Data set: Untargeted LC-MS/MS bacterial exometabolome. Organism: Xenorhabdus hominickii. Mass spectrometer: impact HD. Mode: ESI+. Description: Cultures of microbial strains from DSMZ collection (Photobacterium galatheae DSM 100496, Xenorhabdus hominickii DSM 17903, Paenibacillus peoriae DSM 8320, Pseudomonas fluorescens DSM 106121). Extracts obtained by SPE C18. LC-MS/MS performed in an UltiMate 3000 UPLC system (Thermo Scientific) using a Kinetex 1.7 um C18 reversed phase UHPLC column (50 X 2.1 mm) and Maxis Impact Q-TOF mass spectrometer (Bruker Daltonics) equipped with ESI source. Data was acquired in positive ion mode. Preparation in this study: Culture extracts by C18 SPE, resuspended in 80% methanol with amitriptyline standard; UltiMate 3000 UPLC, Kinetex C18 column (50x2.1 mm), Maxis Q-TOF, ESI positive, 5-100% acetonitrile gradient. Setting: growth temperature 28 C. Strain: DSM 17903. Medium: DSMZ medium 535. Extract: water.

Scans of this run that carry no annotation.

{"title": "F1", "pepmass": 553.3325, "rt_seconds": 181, "mzs": [326.193, 229.131, 200.112, 327.197, 230.134, 228.111, 70.013, 155.085, 126.016, 183.084, 201.116, 195.085, 86.049], "intensities": [100, 76, 25, 19, 10, 6, 5, 4, 4, 4, 3, 3, 3]}

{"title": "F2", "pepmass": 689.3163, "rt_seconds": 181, "mzs": [340.137, 411.179, 136.039, 383.183, 225.099, 197.101, 341.140, 412.183, 116.030, 279.116, 384.185, 229.132, 546.254, 574.250], "intensities": [100, 76, 46, 29, 25, 22, 17, 16, 16, 16, 8, 7, 6, 5]}

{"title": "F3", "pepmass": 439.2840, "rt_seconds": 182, "mzs": [183.120, 211.119, 116.030, 229.131, 70.013, 326.194, 86.049, 212.122, 184.123, 324.214, 439.285, 126.016, 98.015], "intensities": [100, 91, 24, 22, 17, 14, 13, 13, 12, 11, 6, 4, 4]}

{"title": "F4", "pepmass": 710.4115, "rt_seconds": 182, "mzs": [215.114, 710.413, 272.141, 326.193, 280.148, 326.157, 496.271, 439.248, 393.240, 385.235, 308.144, 199.081, 478.262, 229.131], "intensities": [100, 69, 65, 56, 43, 37, 31, 30, 29, 26, 26, 25, 25, 23]}

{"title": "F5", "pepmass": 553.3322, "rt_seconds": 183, "mzs": [326.193, 229.131, 200.112, 327.196, 230.135, 228.111, 263.119, 70.013, 155.084, 195.085, 360.180, 183.083, 86.049], "intensities": [100, 73, 25, 19, 10, 6, 5, 4, 4, 4, 4, 4, 4]}

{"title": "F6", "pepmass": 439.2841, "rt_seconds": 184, "mzs": [183.120, 211.118, 116.030, 229.131, 70.013, 86.049, 326.193, 184.123, 324.214, 212.121, 439.285, 110.029, 126.016, 98.015], "intensities": [100, 90, 26, 22, 18, 16, 14, 13, 12, 11, 6, 5, 5, 5]}

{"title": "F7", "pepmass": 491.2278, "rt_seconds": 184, "mzs": [217.109, 376.158, 120.041, 245.107, 104.009, 201.079, 263.119, 116.030, 229.077, 227.152, 360.180, 491.229, 181.067, 377.161], "intensities": [100, 81, 66, 65, 59, 54, 53, 51, 45, 27, 23, 21, 20, 19]}

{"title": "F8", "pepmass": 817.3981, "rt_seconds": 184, "mzs": [727.223, 629.242, 728.224, 808.499, 129.064, 630.246, 259.072, 680.400, 817.397, 468.239, 581.327, 580.167, 482.183, 353.132], "intensities": [100, 59, 30, 21, 20, 19, 18, 18, 17, 15, 15, 14, 14, 13]}

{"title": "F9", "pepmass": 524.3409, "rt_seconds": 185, "mzs": [169.102, 197.101, 217.109, 136.038, 261.103, 233.105, 116.030, 263.118, 245.106, 120.041, 213.134, 185.135, 70.013, 310.196], "intensities": [100, 70, 55, 49, 41, 39, 37, 31, 30, 29, 24, 24, 21, 18]}

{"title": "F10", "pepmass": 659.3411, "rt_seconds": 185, "mzs": [344.169, 227.079, 169.066, 659.342, 141.066, 345.172, 199.080, 491.246, 229.095, 120.041, 316.151, 247.107, 245.104, 217.109], "intensities": [100, 38, 37, 31, 22, 18, 17, 13, 13, 13, 10, 8, 8, 8]}

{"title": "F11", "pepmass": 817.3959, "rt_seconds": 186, "mzs": [727.222, 629.242, 728.224, 129.064, 808.498, 630.246, 259.072, 680.399, 581.328, 482.185, 817.397, 468.240, 580.164, 228.147], "intensities": [100, 59, 32, 21, 20, 20, 18, 18, 14, 14, 13, 13, 12, 12]}

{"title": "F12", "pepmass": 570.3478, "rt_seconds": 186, "mzs": [243.112, 215.114, 356.207, 86.049, 244.115, 284.106, 186.095, 116.029, 185.136, 357.209, 213.134, 455.281, 213.097, 201.097], "intensities": [100, 36, 31, 14, 13, 10, 9, 8, 7, 6, 5, 5, 4, 4]}

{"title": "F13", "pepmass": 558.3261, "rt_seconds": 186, "mzs": [360.180, 263.119, 361.183, 264.122, 70.013, 171.118, 199.117, 195.085, 126.015, 362.186], "intensities": [100, 94, 22, 16, 8, 7, 5, 5, 4, 3]}

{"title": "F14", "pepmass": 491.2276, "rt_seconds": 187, "mzs": [217.109, 120.041, 376.158, 104.009, 245.107, 263.119, 116.030, 201.079, 229.077, 70.013, 360.181, 181.068, 377.161, 218.111], "intensities": [100, 71, 70, 67, 58, 52, 48, 44, 42, 25, 21, 18, 17, 15]}

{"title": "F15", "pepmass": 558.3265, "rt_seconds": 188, "mzs": [360.180, 263.119, 361.183, 264.122, 171.118, 70.013, 126.016, 195.085, 199.117, 229.131], "intensities": [100, 89, 22, 15, 9, 7, 5, 5, 5, 4]}

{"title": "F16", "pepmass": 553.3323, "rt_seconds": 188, "mzs": [326.193, 229.131, 200.113, 263.119, 327.197, 360.180, 230.135, 228.111, 70.013, 195.085, 155.085, 126.017, 183.084, 201.115], "intensities": [100, 80, 28, 22, 19, 19, 10, 6, 6, 5, 4, 4, 4, 4]}

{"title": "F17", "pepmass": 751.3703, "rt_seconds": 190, "mzs": [489.230, 263.119, 751.372, 261.103, 326.157, 344.170, 360.179, 197.101, 233.105, 490.235, 169.102, 166.054, 588.304, 461.234], "intensities": [100, 95, 76, 55, 53, 38, 31, 30, 30, 29, 24, 23, 22, 20]}

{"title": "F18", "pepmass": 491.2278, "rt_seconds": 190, "mzs": [217.108, 120.040, 104.010, 376.157, 245.106, 263.120, 116.030, 201.080, 229.077, 229.131, 218.110, 70.013, 213.098, 181.068], "intensities": [100, 91, 77, 70, 57, 56, 54, 44, 44, 39, 23, 23, 17, 17]}

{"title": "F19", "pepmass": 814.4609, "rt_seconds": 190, "mzs": [244.107, 440.244, 245.110, 169.102, 255.150, 437.196, 215.114, 436.238, 441.247, 352.211, 311.182, 197.101, 451.284, 344.168], "intensities": [100, 23, 10, 9, 9, 8, 8, 7, 7, 6, 6, 6, 5, 5]}

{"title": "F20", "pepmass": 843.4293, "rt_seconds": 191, "mzs": [843.429, 215.114, 437.197, 603.347, 438.199, 744.359, 169.102, 272.142, 344.169, 409.200, 550.286, 551.288, 338.121, 216.117], "intensities": [100, 7, 5, 4, 4, 4, 3, 3, 3, 3, 2, 2, 2, 2]}

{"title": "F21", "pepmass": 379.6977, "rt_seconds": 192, "mzs": [217.108, 245.106, 227.080, 268.146, 70.013, 199.081, 344.170, 118.046, 171.081, 72.029, 143.082, 229.095, 120.041, 169.066], "intensities": [100, 50, 38, 33, 30, 27, 25, 24, 23, 23, 21, 21, 19, 17]}

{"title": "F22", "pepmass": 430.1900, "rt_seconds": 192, "mzs": [380.653, 430.191, 381.155, 310.145, 316.126, 381.656, 72.029, 330.127, 296.145, 365.662, 173.097, 70.013, 287.141, 270.118], "intensities": [100, 47, 42, 35, 16, 11, 10, 9, 7, 6, 6, 6, 6, 5]}

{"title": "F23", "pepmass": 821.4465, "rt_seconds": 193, "mzs": [437.196, 215.114, 409.199, 169.102, 338.121, 272.141, 550.285, 385.235, 607.309, 438.199, 581.366, 155.048, 551.288, 367.223], "intensities": [100, 93, 52, 48, 45, 42, 40, 35, 28, 24, 24, 15, 14, 12]}

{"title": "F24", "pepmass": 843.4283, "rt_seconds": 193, "mzs": [843.429, 215.114, 603.348, 744.357, 437.197, 344.169, 438.199, 272.141, 169.102, 216.116, 385.237, 588.302, 338.122, 409.198], "intensities": [100, 6, 4, 4, 3, 3, 3, 2, 2, 2, 2, 2, 2, 2]}

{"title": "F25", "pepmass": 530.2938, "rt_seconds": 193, "mzs": [229.131, 155.048, 127.048, 230.134, 70.013, 284.121, 120.040, 302.134, 183.121, 376.215, 156.050, 217.108], "intensities": [100, 53, 30, 15, 13, 8, 7, 6, 5, 4, 4, 3]}

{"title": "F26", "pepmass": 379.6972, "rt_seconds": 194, "mzs": [217.108, 245.108, 227.080, 268.147, 70.013, 171.083, 344.168, 199.080, 143.082, 118.046, 72.030, 83.996, 183.083, 120.040], "intensities": [100, 68, 41, 38, 37, 36, 34, 33, 32, 26, 25, 24, 23, 23]}

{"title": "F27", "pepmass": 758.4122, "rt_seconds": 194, "mzs": [344.169, 588.302, 227.079, 345.172, 217.108, 245.106, 268.146, 589.305, 199.080, 491.246, 758.414, 247.107, 229.095, 387.229], "intensities": [100, 33, 25, 19, 18, 15, 12, 11, 9, 8, 7, 5, 5, 4]}

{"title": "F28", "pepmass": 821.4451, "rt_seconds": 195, "mzs": [437.195, 215.115, 169.102, 409.201, 338.121, 272.141, 550.287, 607.307, 385.232, 438.198, 229.131, 581.362, 197.101, 155.047], "intensities": [100, 87, 55, 49, 43, 43, 35, 29, 29, 24, 19, 18, 16, 14]}

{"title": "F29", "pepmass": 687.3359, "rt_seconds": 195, "mzs": [229.131, 440.244, 217.057, 212.077, 534.217, 230.134, 288.101, 70.013, 441.246, 647.307, 309.129, 167.050, 343.184, 535.219], "intensities": [100, 24, 20, 17, 15, 13, 10, 7, 7, 6, 6, 5, 5, 5]}

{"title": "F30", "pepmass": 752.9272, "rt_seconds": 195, "mzs": [344.168, 215.114, 230.090, 229.131, 588.302, 653.364, 453.240, 638.358, 340.149, 382.226, 213.097, 440.242, 227.079, 244.108], "intensities": [100, 95, 46, 42, 41, 24, 22, 20, 19, 17, 17, 16, 15, 15]}

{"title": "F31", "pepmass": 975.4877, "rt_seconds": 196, "mzs": [326.193, 653.365, 650.280, 975.487, 453.238, 229.130, 340.148, 860.420, 622.283, 509.194, 778.449, 635.351, 654.364, 327.195], "intensities": [100, 56, 38, 38, 25, 22, 19, 18, 17, 16, 15, 14, 14, 13]}

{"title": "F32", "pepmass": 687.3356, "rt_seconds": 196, "mzs": [229.131, 440.243, 217.057, 212.077, 534.216, 230.134, 288.100, 647.304, 70.013, 309.129, 441.247, 343.185, 535.219, 167.050], "intensities": [100, 21, 20, 16, 15, 13, 9, 7, 6, 5, 5, 5, 5, 5]}

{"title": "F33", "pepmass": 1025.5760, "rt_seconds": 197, "mzs": [827.436, 828.438, 1025.577, 781.465, 583.323, 782.469, 829.442, 584.324, 455.259, 342.168, 653.403, 245.091, 373.160, 783.471], "intensities": [100, 46, 43, 39, 31, 17, 12, 11, 10, 9, 8, 6, 5, 5]}

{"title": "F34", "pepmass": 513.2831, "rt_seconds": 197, "mzs": [245.092, 171.118, 455.259, 342.167, 472.287, 427.261, 246.097, 217.108, 120.040, 70.014, 199.117, 195.085, 358.202, 456.261], "intensities": [100, 31, 29, 24, 14, 14, 13, 11, 11, 10, 10, 9, 9, 8]}

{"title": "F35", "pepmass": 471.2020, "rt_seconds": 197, "mzs": [229.131, 120.041, 171.045, 217.057, 70.013, 189.059, 159.044, 129.027, 212.078, 74.008, 382.117, 86.049, 440.245, 167.051], "intensities": [100, 64, 55, 49, 46, 37, 36, 34, 29, 25, 24, 20, 19, 17]}

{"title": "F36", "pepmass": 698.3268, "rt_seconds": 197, "mzs": [229.131, 217.056, 440.242, 212.077, 230.135, 288.102, 534.217, 428.206, 70.014, 189.059, 554.760, 331.148, 185.062, 462.225], "intensities": [100, 27, 21, 19, 15, 13, 11, 10, 7, 6, 6, 5, 5, 4]}

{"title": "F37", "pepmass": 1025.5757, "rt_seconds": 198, "mzs": [827.436, 828.439, 1025.576, 781.466, 583.323, 782.469, 829.441, 584.324, 455.259, 342.167, 653.404, 245.091, 373.162, 682.395], "intensities": [100, 50, 41, 40, 36, 20, 13, 12, 11, 10, 10, 6, 6, 5]}

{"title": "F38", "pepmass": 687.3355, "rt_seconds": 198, "mzs": [229.131, 439.285, 251.129, 230.134, 212.078, 440.244, 217.057, 534.218, 461.281, 223.131, 428.208, 312.176, 288.102, 211.120], "intensities": [100, 16, 15, 14, 13, 13, 12, 11, 10, 9, 8, 6, 6, 5]}

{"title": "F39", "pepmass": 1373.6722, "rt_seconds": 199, "mzs": [440.243, 934.423, 1373.672, 935.426, 229.131, 916.408, 441.248, 821.335, 212.077, 534.216, 553.330, 906.430, 647.305, 1145.520], "intensities": [100, 87, 64, 46, 33, 21, 19, 15, 14, 13, 12, 11, 11, 11]}

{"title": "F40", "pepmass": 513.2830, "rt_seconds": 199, "mzs": [245.093, 455.259, 171.118, 342.167, 456.259, 120.040, 70.013, 246.094, 427.260, 472.288, 199.117, 358.199, 116.030, 486.265], "intensities": [100, 32, 29, 27, 14, 13, 13, 13, 12, 11, 11, 10, 9, 8]}

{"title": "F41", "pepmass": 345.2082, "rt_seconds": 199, "mzs": [223.131, 110.029, 251.129, 229.131, 178.104, 70.013, 224.134, 183.120, 252.132, 138.029, 206.103, 86.048, 330.177, 230.133], "intensities": [100, 99, 82, 37, 29, 24, 12, 12, 10, 10, 9, 8, 7, 5]}

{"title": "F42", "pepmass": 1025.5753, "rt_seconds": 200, "mzs": [827.436, 828.438, 1025.576, 781.466, 583.323, 782.469, 829.437, 584.324, 455.260, 342.168, 245.092, 653.404, 682.399, 373.163], "intensities": [100, 40, 40, 35, 34, 19, 13, 12, 12, 11, 9, 8, 7, 6]}

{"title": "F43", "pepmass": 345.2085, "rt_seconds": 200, "mzs": [223.131, 110.029, 251.129, 229.131, 70.014, 178.104, 252.132, 224.135, 86.048, 330.181, 183.120, 206.102, 179.106, 211.120], "intensities": [100, 94, 83, 37, 33, 32, 14, 13, 12, 9, 8, 6, 5, 5]}

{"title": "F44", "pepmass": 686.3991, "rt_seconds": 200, "mzs": [197.101, 312.177, 169.102, 255.149, 229.131, 311.181, 227.152, 352.211, 451.285, 234.111, 313.179, 116.029, 436.236, 251.129], "intensities": [100, 95, 58, 40, 40, 28, 24, 20, 20, 19, 18, 17, 17, 16]}

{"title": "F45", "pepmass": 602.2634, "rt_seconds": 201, "mzs": [217.108, 120.041, 340.121, 245.107, 116.029, 360.180, 167.049, 263.118, 70.013, 218.112, 265.133, 229.131, 243.057, 86.048], "intensities": [100, 52, 34, 31, 26, 19, 17, 17, 15, 14, 13, 10, 9, 9]}

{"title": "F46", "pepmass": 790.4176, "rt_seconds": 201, "mzs": [383.218, 790.419, 229.131, 286.158, 261.103, 384.222, 233.106, 530.295, 120.040, 155.047, 245.106, 217.107, 136.039, 408.185], "intensities": [100, 84, 57, 24, 23, 19, 15, 15, 12, 10, 9, 9, 8, 8]}

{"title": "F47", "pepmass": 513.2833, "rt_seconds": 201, "mzs": [245.092, 116.030, 229.132, 455.262, 201.095, 171.119, 70.013, 342.170, 183.118, 427.265, 101.026, 472.282, 246.095, 366.162], "intensities": [100, 56, 31, 30, 30, 24, 23, 21, 18, 16, 16, 15, 15, 15]}

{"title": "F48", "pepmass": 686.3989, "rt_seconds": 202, "mzs": [197.100, 312.177, 169.102, 229.130, 255.150, 227.152, 311.182, 352.209, 251.129, 436.237, 313.178, 116.029, 451.286, 234.112], "intensities": [100, 83, 62, 57, 44, 33, 28, 23, 19, 18, 17, 16, 15, 15]}

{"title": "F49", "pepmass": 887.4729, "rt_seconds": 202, "mzs": [887.474, 480.275, 365.207, 337.210, 481.281, 772.406, 627.351, 344.169, 366.212, 261.103, 233.105, 252.111, 744.411, 773.408], "intensities": [100, 48, 34, 28, 14, 14, 11, 11, 10, 8, 7, 6, 6, 5]}

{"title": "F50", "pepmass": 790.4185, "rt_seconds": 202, "mzs": [383.218, 790.417, 229.131, 286.159, 384.221, 261.103, 530.292, 233.105, 155.047, 245.105, 244.107, 136.039, 230.134, 120.040], "intensities": [100, 75, 68, 31, 21, 15, 14, 14, 11, 10, 9, 9, 8, 8]}

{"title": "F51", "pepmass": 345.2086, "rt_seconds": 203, "mzs": [251.129, 223.132, 110.029, 178.103, 229.132, 70.013, 224.134, 183.121, 252.134, 206.104, 163.044, 230.136, 111.031, 104.991], "intensities": [100, 99, 98, 38, 38, 27, 15, 15, 13, 10, 10, 10, 9, 7]}

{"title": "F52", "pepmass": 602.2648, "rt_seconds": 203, "mzs": [217.108, 120.040, 245.106, 116.029, 340.118, 70.013, 167.050, 360.180, 229.131, 218.112, 265.134, 263.119, 86.048, 341.126], "intensities": [100, 47, 38, 34, 31, 25, 25, 25, 19, 18, 16, 15, 9, 8]}

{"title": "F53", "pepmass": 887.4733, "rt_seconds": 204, "mzs": [887.472, 480.277, 365.206, 337.210, 383.218, 627.350, 481.279, 772.407, 261.102, 229.131, 366.209, 233.105, 245.105, 344.169], "intensities": [100, 53, 40, 30, 22, 18, 16, 14, 10, 9, 8, 8, 7, 7]}

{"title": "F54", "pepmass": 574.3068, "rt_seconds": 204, "mzs": [187.079, 116.029, 215.077, 110.029, 251.130, 229.130, 211.118, 495.216, 188.081, 183.120, 366.170, 70.013, 344.135, 473.271], "intensities": [100, 62, 24, 19, 13, 11, 11, 10, 10, 8, 7, 7, 7, 7]}

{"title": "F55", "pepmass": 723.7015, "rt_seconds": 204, "mzs": [527.280, 360.181, 205.091, 323.159, 300.176, 197.100, 528.278, 312.179, 269.086, 682.355, 397.155, 673.339, 485.235, 380.163], "intensities": [100, 67, 59, 48, 46, 37, 37, 36, 30, 30, 28, 28, 27, 26]}

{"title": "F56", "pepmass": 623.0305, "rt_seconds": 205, "mzs": [623.033, 540.004, 558.016, 477.984, 475.987, 455.978, 393.960, 217.057, 413.968, 541.006, 415.962, 116.030, 189.060, 331.939], "intensities": [100, 78, 33, 27, 15, 15, 12, 10, 10, 9, 9, 8, 7, 7]}

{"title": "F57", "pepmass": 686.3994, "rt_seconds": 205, "mzs": [229.131, 197.100, 169.103, 243.113, 338.119, 356.208, 251.130, 213.096, 70.013, 223.133, 439.285, 409.202, 120.040, 230.089], "intensities": [100, 29, 29, 25, 25, 24, 19, 18, 16, 16, 15, 15, 15, 15]}

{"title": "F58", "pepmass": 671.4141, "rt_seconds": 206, "mzs": [473.271, 474.273, 376.213, 245.107, 279.152, 217.109, 475.275, 360.180, 377.213, 199.117, 342.169, 195.086, 120.040, 126.017], "intensities": [100, 30, 19, 9, 8, 7, 6, 6, 5, 4, 4, 4, 4, 3]}

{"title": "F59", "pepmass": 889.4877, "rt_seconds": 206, "mzs": [383.218, 627.350, 887.473, 229.131, 889.488, 384.221, 480.276, 628.354, 245.106, 365.207, 263.119, 337.210, 286.158, 360.178], "intensities": [100, 41, 27, 27, 24, 21, 17, 16, 14, 13, 12, 10, 10, 9]}

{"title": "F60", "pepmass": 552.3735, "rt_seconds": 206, "mzs": [229.131, 211.118, 183.120, 230.135, 195.049, 324.213, 70.014, 552.374, 167.049, 298.106, 212.121, 342.225, 86.049, 184.123], "intensities": [100, 38, 28, 12, 10, 8, 8, 8, 8, 6, 6, 5, 4, 3]}

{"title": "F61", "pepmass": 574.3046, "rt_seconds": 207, "mzs": [187.078, 116.030, 110.029, 251.127, 229.131, 215.079, 314.157, 211.118, 326.191, 183.119, 86.048, 70.013, 495.217, 120.043], "intensities": [100, 78, 32, 31, 29, 22, 20, 19, 14, 12, 12, 12, 12, 10]}

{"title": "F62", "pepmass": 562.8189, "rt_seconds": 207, "mzs": [344.169, 171.118, 455.260, 245.098, 227.079, 199.080, 342.169, 199.118, 229.132, 217.110, 229.097, 472.287, 326.159, 70.015], "intensities": [100, 93, 63, 51, 48, 44, 36, 35, 34, 33, 27, 25, 22, 21]}

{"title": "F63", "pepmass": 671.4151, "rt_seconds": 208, "mzs": [473.271, 474.275, 376.212, 245.107, 279.153, 475.277, 217.109, 360.180, 199.116, 120.040, 342.167, 377.214, 195.084, 70.012], "intensities": [100, 29, 23, 9, 8, 6, 6, 6, 5, 4, 4, 4, 4, 3]}

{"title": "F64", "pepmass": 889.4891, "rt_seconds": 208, "mzs": [383.219, 627.350, 229.132, 384.222, 889.490, 887.474, 628.352, 480.276, 365.205, 360.180, 286.159, 245.106, 217.108, 263.119], "intensities": [100, 38, 27, 20, 19, 17, 14, 12, 11, 10, 10, 9, 9, 9]}

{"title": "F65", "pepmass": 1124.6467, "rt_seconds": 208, "mzs": [926.507, 927.511, 1124.645, 781.468, 583.323, 928.503, 782.466, 344.169, 584.321, 455.261, 342.170, 827.439, 472.238, 653.404], "intensities": [100, 53, 52, 47, 38, 22, 20, 19, 17, 15, 14, 13, 12, 11]}

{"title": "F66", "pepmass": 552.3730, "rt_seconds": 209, "mzs": [229.131, 211.118, 183.119, 195.048, 230.135, 86.048, 324.216, 70.013, 167.050, 169.102, 552.368, 197.102, 239.153, 212.123], "intensities": [100, 36, 30, 15, 13, 12, 11, 11, 9, 8, 8, 7, 7, 7]}

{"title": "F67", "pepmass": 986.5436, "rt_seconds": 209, "mzs": [480.276, 365.206, 986.544, 724.406, 481.279, 337.211, 725.408, 366.209, 871.478, 360.180, 245.106, 609.339, 263.119, 217.108], "intensities": [100, 51, 48, 31, 27, 25, 14, 11, 10, 10, 9, 9, 8, 7]}

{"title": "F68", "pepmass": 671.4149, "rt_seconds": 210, "mzs": [473.270, 474.274, 376.213, 245.105, 217.109, 279.151, 360.180, 475.277, 120.041, 342.168, 263.120, 199.118, 126.016, 377.218], "intensities": [100, 27, 21, 11, 8, 7, 5, 5, 5, 4, 4, 4, 4, 4]}

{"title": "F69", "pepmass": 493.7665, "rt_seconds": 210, "mzs": [116.030, 136.039, 337.210, 235.122, 245.105, 155.048, 217.109, 399.195, 263.119, 365.208, 183.120, 252.114, 70.012, 86.051], "intensities": [100, 74, 69, 56, 51, 47, 47, 42, 33, 32, 31, 23, 13, 11]}

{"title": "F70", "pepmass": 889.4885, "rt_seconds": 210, "mzs": [383.219, 627.349, 229.131, 889.490, 384.219, 628.359, 286.159, 245.107, 887.470, 365.206, 480.270, 217.108, 360.179, 263.116], "intensities": [100, 35, 26, 17, 16, 14, 11, 10, 10, 9, 8, 8, 8, 8]}

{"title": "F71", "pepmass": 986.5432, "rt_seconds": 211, "mzs": [480.277, 365.207, 986.544, 724.406, 481.281, 337.210, 725.411, 360.180, 366.209, 609.340, 245.106, 217.109, 871.481, 263.119], "intensities": [100, 51, 49, 34, 26, 24, 16, 14, 12, 11, 10, 9, 9, 7]}

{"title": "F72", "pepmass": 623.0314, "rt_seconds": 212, "mzs": [623.033, 540.003, 477.985, 558.013, 455.980, 475.986, 393.960, 415.962, 413.968, 331.940, 351.947, 541.002, 457.977, 289.925], "intensities": [100, 83, 34, 29, 17, 17, 16, 14, 13, 11, 9, 8, 5, 5]}

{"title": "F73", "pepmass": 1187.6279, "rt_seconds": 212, "mzs": [827.435, 583.323, 828.436, 584.327, 455.262, 907.500, 829.438, 373.160, 1025.565, 779.433, 274.073, 1187.629, 186.093, 908.500], "intensities": [100, 62, 47, 32, 20, 16, 14, 13, 10, 10, 9, 9, 9, 8]}

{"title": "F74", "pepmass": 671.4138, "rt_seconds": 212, "mzs": [473.270, 474.271, 376.213, 245.106, 217.108, 229.131, 279.149, 360.179, 120.040, 475.274, 342.169, 171.121, 195.086, 167.084], "intensities": [100, 24, 20, 10, 9, 7, 7, 6, 5, 5, 5, 4, 4, 3]}

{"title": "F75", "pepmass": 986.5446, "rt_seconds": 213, "mzs": [480.276, 365.208, 986.544, 724.409, 481.282, 337.209, 609.336, 360.180, 725.410, 366.211, 245.106, 263.120, 217.111, 871.479], "intensities": [100, 53, 45, 31, 30, 27, 16, 15, 15, 15, 13, 9, 9, 9]}

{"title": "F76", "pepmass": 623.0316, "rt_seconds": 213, "mzs": [623.033, 540.003, 477.983, 558.016, 393.962, 475.986, 455.981, 415.963, 413.966, 331.942, 541.006, 351.946, 289.927, 457.974], "intensities": [100, 83, 31, 25, 16, 16, 14, 12, 11, 8, 7, 7, 6, 4]}

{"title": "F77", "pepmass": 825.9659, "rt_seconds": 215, "mzs": [344.168, 725.424, 583.324, 227.079, 230.089, 726.427, 626.353, 229.133, 331.149, 345.168, 707.409, 296.179, 395.255, 708.400], "intensities": [100, 47, 32, 29, 27, 22, 18, 18, 17, 16, 15, 13, 11, 9]}

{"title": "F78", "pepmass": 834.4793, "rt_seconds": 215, "mzs": [344.168, 725.425, 230.091, 583.321, 227.079, 707.411, 726.427, 331.148, 626.355, 345.172, 296.182, 395.255, 627.357, 584.323], "intensities": [100, 64, 35, 32, 25, 23, 23, 21, 19, 17, 16, 14, 13, 12]}

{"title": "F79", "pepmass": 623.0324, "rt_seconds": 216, "mzs": [623.032, 540.004, 477.985, 558.015, 475.988, 393.960, 455.979, 413.968, 415.963, 331.942, 351.948, 541.008, 229.131, 289.925], "intensities": [100, 77, 28, 25, 18, 18, 17, 10, 6, 6, 6, 6, 6, 4]}

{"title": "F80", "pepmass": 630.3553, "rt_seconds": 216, "mzs": [229.131, 187.079, 230.135, 215.078, 110.030, 70.014, 251.129, 458.181, 571.274], "intensities": [100, 19, 13, 7, 7, 5, 4, 4, 4]}

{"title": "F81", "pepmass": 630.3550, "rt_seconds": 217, "mzs": [229.131, 187.078, 230.134, 70.013, 215.078, 110.029, 251.127, 571.267, 607.320, 458.179, 344.134, 183.120], "intensities": [100, 26, 14, 6, 6, 6, 5, 5, 4, 4, 3, 3]}

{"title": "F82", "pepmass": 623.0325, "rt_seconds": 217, "mzs": [623.032, 540.004, 558.015, 477.984, 455.980, 475.985, 393.960, 415.965, 413.965, 331.941, 541.007, 457.980, 351.946, 229.129], "intensities": [100, 86, 38, 32, 16, 16, 15, 12, 10, 9, 7, 6, 6, 5]}

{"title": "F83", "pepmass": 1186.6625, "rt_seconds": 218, "mzs": [480.277, 1186.668, 724.409, 365.209, 481.280, 725.409, 337.209, 300.175, 1071.596, 229.130, 609.336, 888.480, 887.481, 1072.603], "intensities": [100, 45, 41, 39, 25, 19, 18, 11, 11, 9, 9, 8, 8, 8]}

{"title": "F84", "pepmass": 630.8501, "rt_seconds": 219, "mzs": [229.131, 187.079, 230.134, 70.014, 245.091, 215.077, 251.131, 344.132, 183.119, 608.308, 415.217, 110.030, 366.168, 226.096], "intensities": [100, 28, 12, 11, 9, 7, 7, 6, 5, 5, 4, 4, 4, 4]}

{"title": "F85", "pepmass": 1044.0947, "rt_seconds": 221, "mzs": [245.092, 827.435, 583.323, 828.443, 246.095, 373.162, 584.324, 455.260, 1032.624, 829.438, 355.148, 555.326, 342.166, 326.189], "intensities": [100, 38, 27, 17, 12, 10, 9, 8, 7, 6, 5, 4, 4, 4]}

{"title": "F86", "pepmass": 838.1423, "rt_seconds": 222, "mzs": [245.092, 583.324, 653.366, 246.093, 638.349, 474.272, 226.094, 473.271, 827.428, 342.169, 453.240, 654.361, 584.325, 296.179], "intensities": [100, 38, 21, 15, 15, 14, 13, 12, 12, 11, 10, 9, 8, 7]}

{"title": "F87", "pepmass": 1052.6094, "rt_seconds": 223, "mzs": [245.091, 827.436, 583.319, 828.436, 373.158, 584.329, 246.095, 344.168, 1032.621, 1033.618, 941.519, 829.442, 941.026, 926.503], "intensities": [100, 43, 28, 24, 12, 12, 10, 10, 10, 9, 9, 8, 7, 6]}

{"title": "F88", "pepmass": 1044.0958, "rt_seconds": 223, "mzs": [245.091, 344.169, 583.324, 827.437, 926.516, 828.445, 246.095, 345.168, 865.488, 1032.623, 829.434, 584.321, 1033.633, 927.502], "intensities": [100, 52, 42, 36, 15, 14, 11, 11, 10, 10, 9, 9, 9, 9]}

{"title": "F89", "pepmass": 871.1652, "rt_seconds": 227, "mzs": [344.168, 583.323, 653.358, 227.078, 584.320, 345.171, 455.265, 638.351, 453.243, 199.081, 342.164, 296.181, 654.361, 454.238], "intensities": [100, 44, 32, 32, 19, 16, 15, 15, 13, 13, 12, 10, 10, 10]}

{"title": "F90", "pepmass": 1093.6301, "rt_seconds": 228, "mzs": [344.169, 926.509, 927.510, 583.325, 345.171, 227.078, 584.326, 928.507, 472.232, 199.081, 454.225, 1025.575, 472.283, 1033.626], "intensities": [100, 31, 22, 20, 18, 10, 10, 9, 8, 6, 5, 4, 4, 4]}

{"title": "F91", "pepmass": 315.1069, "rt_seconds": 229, "mzs": [149.024, 104.989, 98.931, 150.028, 292.964, 105.992, 212.069, 151.030, 176.959, 145.063], "intensities": [100, 26, 16, 13, 8, 6, 5, 5, 5, 5]}
